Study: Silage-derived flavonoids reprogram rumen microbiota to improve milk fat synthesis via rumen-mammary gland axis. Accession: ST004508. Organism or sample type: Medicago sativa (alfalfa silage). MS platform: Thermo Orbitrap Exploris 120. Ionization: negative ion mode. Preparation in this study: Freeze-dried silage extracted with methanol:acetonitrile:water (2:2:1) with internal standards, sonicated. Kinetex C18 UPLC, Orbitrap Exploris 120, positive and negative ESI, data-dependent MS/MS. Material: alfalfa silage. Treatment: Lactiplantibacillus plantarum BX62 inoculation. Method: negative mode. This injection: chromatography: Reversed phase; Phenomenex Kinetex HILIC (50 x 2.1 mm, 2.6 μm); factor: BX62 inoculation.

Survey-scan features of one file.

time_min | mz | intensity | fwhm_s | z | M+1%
5.22 | 619.290 | 1.4e6 | 3 | 1 | 46
5.22 | 313.274 | 1.2e6 | 3 | - | -
5.23 | 521.455 | 2.8e6 | 2 | 1 | 40
5.23 | 293.187 | 1.9e6 | 5 | 1 | 17
5.24 | 258.214 | 4.7e6 | 5 | - | -
5.24 | 305.247 | 8.0e6 | 2 | 1 | 21
5.26 | 283.067 | 1.9e6 | 9 | - | -
5.26 | 353.341 | 1.7e6 | 6 | 1 | 27
5.26 | 533.455 | 1.6e6 | 2 | 1 | 44
5.26 | 364.247 | 1.1e6 | 5 | - | -
5.26 | 267.232 | 7.9e6 | 4 | 1 | 17
5.26 | 766.521 | 3.0e6 | 4 | 1 | 46
5.26 | 688.561 | 2.0e6 | 9 | 1 | 40
5.26 | 623.406 | 2.0e6 | 4 | 1 | 43
5.26 | 373.167 | 1.9e6 | 7 | 1 | 20
5.26 | 587.429 | 1.5e6 | 8 | - | -
5.26 | 650.425 | 1.4e6 | 5 | 1 | 27
5.26 | 340.284 | 1.3e6 | 3 | 1 | 27
5.26 | 289.193 | 1.1e6 | 3 | - | -
5.27 | 313.077 | 4.4e6 | 3 | 1 | 20
5.27 | 507.440 | 2.8e6 | 2 | 1 | 34
5.27 | 675.145 | 2.7e6 | 3 | 1 | 49
5.27 | 863.374 | 1.3e6 | 2 | 1 | 59
5.27 | 165.040 | 1.3e6 | 3 | - | -
5.27 | 239.059 | 1.1e6 | 2 | - | -
5.27 | 71.904 | 1.0e6 | 2 | - | -
5.29 | 515.349 | 1.2e6 | 4 | 1 | 35
5.30 | 293.247 | 1.5e6 | 3 | 1 | 25
5.30 | 441.295 | 1.4e6 | 3 | 1 | 27
5.31 | 378.299 | 3.5e6 | 4 | 1 | 24
5.32 | 414.276 | 1.9e6 | 4 | 1 | 24
5.32 | 363.265 | 1.4e6 | 3 | - | -
5.32 | 455.311 | 5.4e6 | 2 | 1 | 26
5.32 | 487.279 | 4.1e6 | 3 | 1 | 27
5.32 | 524.209 | 1.6e6 | 3 | 1 | 38
5.33 | 460.260 | 3.9e6 | 3 | 1 | 34
5.33 | 492.240 | 1.5e6 | 2 | 1 | 34
5.33 | 662.452 | 1.0e6 | 2 | - | -
5.34 | 334.222 | 6.6e6 | 5 | 1 | 18
5.34 | 371.151 | 4.8e6 | 5 | 1 | 27
5.34 | 650.534 | 1.4e6 | 3 | 1 | 44
5.34 | 447.237 | 1.1e6 | 9 | 1 | 28
5.35 | 664.549 | 7.2e6 | 2 | 1 | 47
5.35 | 291.208 | 5.5e6 | 4 | 1 | 15
5.35 | 696.518 | 5.0e6 | 2 | 1 | 43
5.35 | 349.236 | 3.7e6 | 3 | 1 | 23
5.35 | 1153.538 | 2.3e6 | 4 | 1 | 63
5.35 | 621.470 | 2.1e6 | 2 | 1 | 35
5.35 | 365.195 | 2.1e6 | 3 | 1 | 24
5.35 | 965.680 | 2.0e6 | 3 | 1 | 68
5.35 | 251.095 | 1.8e6 | 10 | - | -
5.35 | 529.445 | 1.8e6 | 4 | 1 | 33
5.35 | 1078.798 | 1.2e6 | 2 | 1 | 70
5.35 | 803.494 | 1.2e6 | 4 | - | -
5.35 | 465.304 | 1.2e6 | 3 | - | -
5.35 | 449.310 | 1.1e6 | 4 | - | -
5.35 | 737.512 | 9.7e5 | 4 | - | -
5.36 | 76.165 | 5.5e6 | 4 | - | -
5.36 | 699.494 | 5.1e6 | 3 | 1 | 39
5.36 | 661.478 | 4.4e6 | 3 | 1 | 42
5.36 | 985.742 | 3.8e6 | 3 | 1 | 57
5.36 | 285.039 | 3.5e6 | 4 | 1 | 21
5.36 | 683.463 | 3.4e6 | 4 | 1 | 50
5.36 | 225.221 | 3.4e6 | 3 | 1 | 20
5.36 | 983.727 | 3.1e6 | 3 | 1 | 58
5.36 | 943.696 | 3.0e6 | 3 | 1 | 62
5.36 | 380.278 | 2.7e6 | 4 | 1 | 24
5.36 | 853.473 | 2.2e6 | 4 | 1 | 51
5.36 | 321.209 | 1.9e6 | 5 | - | -
5.36 | 424.251 | 1.6e6 | 2 | 1 | 27
5.36 | 414.284 | 1.6e6 | 3 | 1 | 24
5.36 | 655.347 | 1.5e6 | 3 | 1 | 45
5.36 | 741.468 | 1.4e6 | 3 | 1 | 46
5.36 | 738.508 | 1.4e6 | 3 | - | -
5.36 | 842.513 | 1.2e6 | 4 | 1 | 39
5.36 | 971.727 | 1.2e6 | 3 | 1 | 68
5.36 | 871.558 | 1.2e6 | 4 | 1 | 55
5.36 | 653.345 | 1.1e6 | 3 | 1 | 61
5.36 | 733.498 | 1.1e6 | 4 | - | -
5.36 | 933.711 | 1.1e6 | 3 | 1 | 56
5.36 | 206.081 | 1.1e6 | 4 | - | -
5.36 | 721.498 | 7.1e6 | 3 | 1 | 33
5.36 | 659.463 | 6.2e6 | 4 | 1 | 38
5.36 | 671.463 | 5.8e6 | 3 | 1 | 38
5.36 | 695.462 | 5.4e6 | 4 | 1 | 36
5.36 | 845.542 | 4.1e6 | 4 | 1 | 46
5.36 | 669.447 | 3.0e6 | 4 | 1 | 40
5.36 | 697.477 | 2.8e6 | 3 | 1 | 41
5.36 | 967.695 | 2.6e6 | 3 | 1 | 76
5.36 | 301.034 | 2.6e6 | 4 | 1 | 17
5.36 | 76.277 | 2.3e6 | 3 | - | -
5.36 | 433.234 | 2.0e6 | 3 | 1 | 25
5.36 | 739.525 | 1.9e6 | 3 | 1 | 45
5.36 | 941.681 | 1.8e6 | 3 | 1 | 56
5.36 | 931.697 | 1.6e6 | 3 | 1 | 55
5.36 | 813.479 | 1.4e6 | 4 | 1 | 50
5.36 | 387.273 | 1.3e6 | 4 | - | -
5.36 | 82.834 | 1.2e6 | 3 | - | -
5.36 | 569.476 | 1.1e6 | 3 | - | -
5.36 | 741.539 | 1.1e6 | 4 | 1 | 58
5.36 | 707.460 | 1.0e6 | 3 | 1 | 43
5.36 | 391.250 | 9.5e5 | 7 | - | -
5.37 | 537.487 | 7.2e6 | 2 | 1 | 37
5.37 | 90.612 | 5.2e6 | 4 | - | -
5.37 | 693.447 | 3.4e6 | 4 | 1 | 41
5.37 | 709.477 | 2.7e6 | 4 | 1 | 42
5.37 | 90.723 | 2.0e6 | 4 | - | -
5.37 | 743.483 | 1.2e6 | 4 | 1 | 47
5.38 | 395.219 | 3.2e6 | 4 | 1 | 17
5.38 | 563.502 | 2.5e6 | 2 | 1 | 38
5.38 | 801.479 | 2.4e6 | 4 | 1 | 55
5.38 | 847.557 | 1.9e6 | 4 | 1 | 45
5.38 | 381.172 | 1.9e6 | 3 | 1 | 36
5.38 | 401.198 | 1.5e6 | 6 | 1 | 22
5.38 | 590.446 | 1.1e6 | 8 | - | -
5.38 | 875.516 | 1.1e6 | 3 | - | -
5.38 | 91.060 | 1.0e6 | 4 | - | -
5.38 | 591.315 | 9.5e5 | 5 | - | -
5.38 | 317.224 | 4.4e6 | 3 | 1 | 26
5.38 | 297.242 | 3.2e6 | 4 | 1 | 22
5.38 | 301.119 | 1.3e6 | 6 | - | -
5.38 | 82.954 | 1.2e6 | 29 | - | -
5.39 | 393.276 | 3.2e6 | 2 | 1 | 25
5.39 | 317.138 | 1.1e6 | 7 | - | -
5.40 | 229.047 | 1.7e6 | 50 | - | -
5.41 | 612.474 | 4.7e6 | 4 | 1 | 35
5.41 | 629.282 | 1.7e6 | 10 | 1 | 28
5.41 | 594.463 | 1.7e6 | 4 | 1 | 39
5.41 | 647.442 | 1.5e6 | 4 | 1 | 45
5.41 | 307.263 | 1.1e6 | 2 | - | -
5.41 | 583.412 | 1.1e6 | 3 | 1 | 41
5.42 | 639.494 | 1.7e6 | 3 | 1 | 35
5.42 | 736.481 | 1.4e6 | 4 | 1 | 38
5.43 | 363.265 | 6.8e6 | 3 | 1 | 22
5.43 | 390.285 | 2.4e6 | 3 | 1 | 31
5.43 | 599.524 | 1.7e6 | 3 | 1 | 44
5.43 | 1025.491 | 1.5e6 | 9 | - | -
5.43 | 459.346 | 1.3e6 | 5 | 1 | 29
5.43 | 495.323 | 1.2e6 | 5 | 1 | 29
5.43 | 547.255 | 1.0e6 | 12 | - | -
5.45 | 571.314 | 1.1e6 | 10 | 1 | 31
5.46 | 354.299 | 3.9e6 | 4 | 1 | 23
5.46 | 375.183 | 1.6e6 | 10 | - | -
5.46 | 590.490 | 1.6e6 | 4 | 1 | 35
5.46 | 609.427 | 1.2e6 | 4 | - | -
5.46 | 983.516 | 1.0e6 | 10 | 1 | 57
5.47 | 390.276 | 2.1e6 | 3 | 1 | 25
5.47 | 417.295 | 1.6e6 | 4 | 1 | 23
5.47 | 426.299 | 2.3e6 | 5 | 1 | 34
5.47 | 630.484 | 2.1e6 | 3 | - | -
5.47 | 462.276 | 1.5e6 | 5 | - | -
5.48 | 269.247 | 8.1e6 | 3 | 1 | 17
5.48 | 509.338 | 1.7e6 | 3 | 1 | 34
5.48 | 489.295 | 1.4e6 | 5 | 1 | 34
5.50 | 431.311 | 6.3e6 | 4 | 1 | 24
5.50 | 365.162 | 2.5e6 | 9 | - | -
5.50 | 468.240 | 2.4e6 | 4 | 1 | 30
5.50 | 513.234 | 1.4e6 | 8 | - | -
5.50 | 312.253 | 1.4e6 | 5 | - | -
5.50 | 528.298 | 1.2e6 | 3 | 1 | 35
5.50 | 662.502 | 9.6e5 | 3 | 1 | 52
5.50 | 392.242 | 1.6e6 | 5 | 1 | 24
5.50 | 694.505 | 1.6e6 | 4 | 1 | 49
5.50 | 716.593 | 1.4e6 | 9 | 1 | 45
5.50 | 384.274 | 1.2e6 | 5 | - | -
5.51 | 461.183 | 3.6e6 | 8 | 1 | 24
5.51 | 430.307 | 1.1e6 | 3 | - | -
5.51 | 285.242 | 1.0e6 | 7 | 1 | 23
5.52 | 687.339 | 3.6e6 | 10 | 1 | 38
5.52 | 574.458 | 1.1e6 | 2 | 1 | 55
5.53 | 763.352 | 1.1e6 | 7 | 1 | 45
5.54 | 295.263 | 1.0e6 | 3 | - | -
5.54 | 287.221 | 4.0e6 | 8 | - | -
5.54 | 611.443 | 1.8e6 | 3 | - | -
5.54 | 569.297 | 1.2e6 | 12 | - | -
5.55 | 638.461 | 1.5e6 | 3 | 1 | 42
5.55 | 612.446 | 1.2e6 | 3 | 1 | 58
5.56 | 326.186 | 4.1e6 | 14 | - | -
5.56 | 748.474 | 3.2e6 | 10 | 1 | 39
5.56 | 356.279 | 2.4e6 | 6 | 1 | 22
5.56 | 499.162 | 2.1e6 | 8 | - | -
5.56 | 702.578 | 1.1e6 | 6 | 1 | 49
5.57 | 479.222 | 1.3e6 | 3 | 1 | 33
5.58 | 631.488 | 3.9e6 | 5 | 1 | 40
5.58 | 728.474 | 3.9e6 | 6 | 1 | 53
5.58 | 968.220 | 1.1e6 | 3 | 1 | 90
5.58 | 351.183 | 9.6e5 | 20 | - | -
5.59 | 943.200 | 1.8e6 | 3 | 1 | 64
5.59 | 863.681 | 1.5e6 | 4 | - | -
5.59 | 941.201 | 1.5e6 | 3 | - | -
5.59 | 942.202 | 1.4e6 | 3 | - | -
5.59 | 1034.671 | 1.1e6 | 4 | 1 | 58
5.60 | 894.682 | 2.6e6 | 4 | 1 | 63
5.61 | 383.188 | 4.8e6 | 3 | 1 | 29
5.61 | 319.239 | 3.6e6 | 3 | 1 | 19
5.61 | 567.533 | 1.8e6 | 2 | 1 | 39
5.61 | 668.417 | 1.5e6 | 3 | 1 | 37
5.61 | 372.302 | 1.4e6 | 3 | 1 | 26
5.61 | 139.006 | 1.2e6 | 23 | - | -
5.61 | 671.344 | 1.1e6 | 14 | 1 | 51
5.61 | 847.485 | 4.3e6 | 13 | 1 | 54
5.61 | 862.677 | 2.8e6 | 4 | - | -
5.61 | 583.313 | 2.3e6 | 7 | 1 | 33
5.61 | 665.354 | 1.8e6 | 9 | 1 | 40
5.61 | 90.723 | 1.7e6 | 6 | - | -
5.61 | 585.256 | 1.6e6 | 9 | 1 | 27
5.61 | 859.520 | 1.4e6 | 12 | 1 | 48
5.61 | 686.429 | 1.2e6 | 4 | 1 | 41
5.61 | 551.284 | 1.1e6 | 8 | - | -
5.62 | 820.183 | 6.1e6 | 3 | 1 | 69
5.62 | 847.436 | 1.1e6 | 19 | 1 | 53
5.65 | 609.271 | 7.3e6 | 8 | 1 | 35
5.65 | 719.362 | 3.0e6 | 13 | 1 | 43
5.66 | 438.276 | 3.2e6 | 3 | 1 | 28
5.66 | 829.473 | 1.8e6 | 18 | 1 | 48
5.66 | 572.478 | 1.4e6 | 4 | 1 | 36
5.66 | 402.299 | 4.2e6 | 4 | 1 | 26
5.66 | 515.263 | 3.9e6 | 8 | 1 | 31
5.66 | 623.287 | 3.1e6 | 10 | 1 | 32
5.66 | 613.458 | 2.3e6 | 4 | 1 | 43
5.66 | 159.978 | 2.3e6 | 30 | - | -
5.66 | 465.295 | 1.5e6 | 4 | 1 | 29
5.66 | 502.225 | 1.5e6 | 4 | 1 | 41
5.66 | 640.477 | 1.1e6 | 9 | 1 | 51
5.67 | 629.334 | 6.2e6 | 12 | - | -
5.67 | 609.391 | 6.0e6 | 4 | 1 | 40
5.67 | 657.365 | 2.6e6 | 13 | 1 | 37
5.67 | 279.126 | 1.9e6 | 9 | - | -
5.67 | 158.967 | 1.1e6 | 6 | - | -
5.68 | 636.410 | 1.6e6 | 3 | 1 | 44
5.68 | 787.415 | 2.7e6 | 19 | 1 | 41
5.68 | 845.424 | 2.0e6 | 19 | 1 | 58
5.68 | 528.291 | 1.6e6 | 9 | - | -
5.68 | 811.418 | 1.5e6 | 20 | - | -
5.68 | 814.437 | 1.2e6 | 20 | - | -
5.69 | 630.337 | 2.2e6 | 13 | - | -
5.69 | 633.435 | 1.9e6 | 4 | 1 | 37
5.69 | 339.325 | 1.5e6 | 5 | 1 | 25
5.69 | 819.413 | 1.2e6 | 17 | - | -
5.70 | 527.287 | 6.1e6 | 8 | - | -
5.70 | 786.406 | 4.6e6 | 21 | - | -
5.70 | 813.434 | 2.0e6 | 20 | - | -
5.70 | 836.511 | 1.3e6 | 3 | - | -
5.71 | 809.494 | 2.4e6 | 4 | 1 | 50
5.71 | 745.287 | 2.0e6 | 10 | 1 | 46
5.71 | 812.421 | 9.9e5 | 19 | - | -
5.71 | 749.477 | 9.7e5 | 6 | - | -
5.73 | 656.353 | 3.5e6 | 10 | - | -
5.73 | 879.398 | 1.5e6 | 17 | 1 | 57
5.75 | 200.858 | 4.4e6 | 12 | - | -
5.75 | 641.453 | 1.1e6 | 5 | 1 | 45
5.75 | 161.913 | 2.0e6 | 16 | - | -
5.75 | 258.899 | 1.7e6 | 12 | - | -
5.77 | 158.966 | 1.4e6 | 8 | - | -
5.77 | 117.928 | 3.6e6 | 21 | - | -
5.77 | 672.467 | 1.8e6 | 8 | - | -
5.77 | 114.934 | 1.7e6 | 20 | - | -
5.77 | 100.929 | 1.1e6 | 9 | - | -
5.77 | 684.467 | 1.0e6 | 9 | - | -
5.78 | 467.292 | 1.7e6 | 4 | 1 | 33
5.79 | 661.478 | 2.8e6 | 11 | 1 | 40
5.79 | 431.315 | 2.5e6 | 5 | 1 | 35
5.79 | 99.925 | 2.0e6 | 19 | - | -
5.79 | 201.858 | 9.7e5 | 13 | - | -
5.79 | 611.406 | 5.6e6 | 4 | 1 | 40
5.79 | 136.891 | 5.4e6 | 9 | - | -
5.79 | 160.973 | 5.3e6 | 20 | - | -
5.79 | 695.463 | 5.3e6 | 9 | 1 | 47
5.79 | 297.278 | 4.9e6 | 5 | 1 | 23
5.79 | 671.464 | 4.4e6 | 10 | - | -
5.79 | 102.931 | 4.1e6 | 18 | - | -
5.79 | 699.494 | 3.7e6 | 9 | 1 | 40
5.79 | 693.447 | 3.0e6 | 9 | 1 | 44
5.79 | 76.165 | 3.0e6 | 11 | - | -
5.79 | 683.463 | 2.1e6 | 11 | - | -
5.79 | 135.894 | 2.0e6 | 9 | - | -
5.79 | 697.477 | 1.8e6 | 8 | - | -
5.79 | 709.478 | 1.8e6 | 10 | 1 | 58
5.79 | 561.427 | 1.8e6 | 5 | 1 | 38
5.79 | 494.310 | 1.8e6 | 4 | 1 | 30
5.79 | 689.501 | 1.5e6 | 7 | - | -
5.79 | 660.467 | 1.4e6 | 9 | - | -
5.79 | 638.425 | 1.2e6 | 5 | 1 | 51
5.79 | 76.277 | 1.2e6 | 5 | - | -
5.79 | 739.526 | 1.2e6 | 6 | 1 | 47
5.79 | 588.446 | 1.2e6 | 4 | 1 | 36
5.80 | 98.939 | 7.2e6 | 20 | - | -
5.80 | 635.450 | 5.7e6 | 5 | 1 | 40
5.80 | 669.447 | 2.5e6 | 9 | - | -
5.80 | 525.450 | 1.6e6 | 7 | 1 | 40
5.80 | 691.432 | 1.4e6 | 9 | 1 | 41
5.80 | 118.926 | 1.0e6 | 21 | - | -
5.80 | 132.900 | 1.0e6 | 7 | - | -
5.81 | 473.281 | 1.6e6 | 8 | 1 | 31
5.81 | 649.458 | 1.6e6 | 8 | 1 | 50
5.82 | 588.474 | 6.6e6 | 7 | 1 | 38
5.83 | 615.493 | 4.3e6 | 7 | 1 | 36
5.86 | 112.985 | 1.4e6 | 17 | - | -
5.86 | 670.431 | 1.1e6 | 6 | - | -
5.86 | 103.003 | 3.0e6 | 8 | - | -
5.86 | 269.211 | 2.2e6 | 5 | - | -
5.86 | 257.211 | 1.7e6 | 4 | - | -
5.86 | 390.299 | 1.4e6 | 2 | - | -
5.86 | 477.393 | 1.2e6 | 5 | 1 | 32
5.86 | 381.336 | 1.2e6 | 9 | 1 | 24
5.86 | 577.481 | 1.1e6 | 12 | - | -
5.86 | 543.461 | 1.1e6 | 2 | - | -
5.87 | 253.034 | 4.0e6 | 10 | 1 | 13
5.87 | 216.853 | 2.7e6 | 3 | - | -
5.87 | 107.923 | 9.8e5 | 2 | - | -
5.87 | 182.988 | 9.7e5 | 8 | - | -
5.88 | 194.905 | 3.9e6 | 2 | - | -
5.88 | 553.424 | 1.1e6 | 5 | 1 | 37
5.89 | 925.404 | 1.7e6 | 4 | 1 | 51
5.89 | 160.935 | 1.6e6 | 3 | - | -
5.89 | 909.409 | 1.4e6 | 8 | 1 | 51
5.89 | 673.505 | 1.3e6 | 9 | 1 | 45
5.90 | 712.479 | 8.1e6 | 7 | 1 | 41
5.90 | 293.211 | 4.9e6 | 3 | 1 | 21
5.90 | 1027.507 | 2.5e6 | 2 | 1 | 53
5.90 | 491.255 | 2.4e6 | 3 | 2 | 40
5.90 | 243.195 | 1.6e6 | 5 | 1 | 16
5.90 | 809.393 | 1.6e6 | 2 | 1 | 43
5.90 | 433.213 | 1.4e6 | 7 | - | -
5.90 | 417.200 | 1.1e6 | 7 | - | -
5.90 | 677.352 | 1.0e6 | 2 | 1 | 40
5.90 | 591.259 | 2.7e6 | 4 | 1 | 41
5.90 | 313.237 | 1.1e6 | 3 | 1 | 22
5.90 | 444.310 | 9.7e5 | 3 | - | -
5.91 | 612.519 | 2.1e6 | 9 | 1 | 45
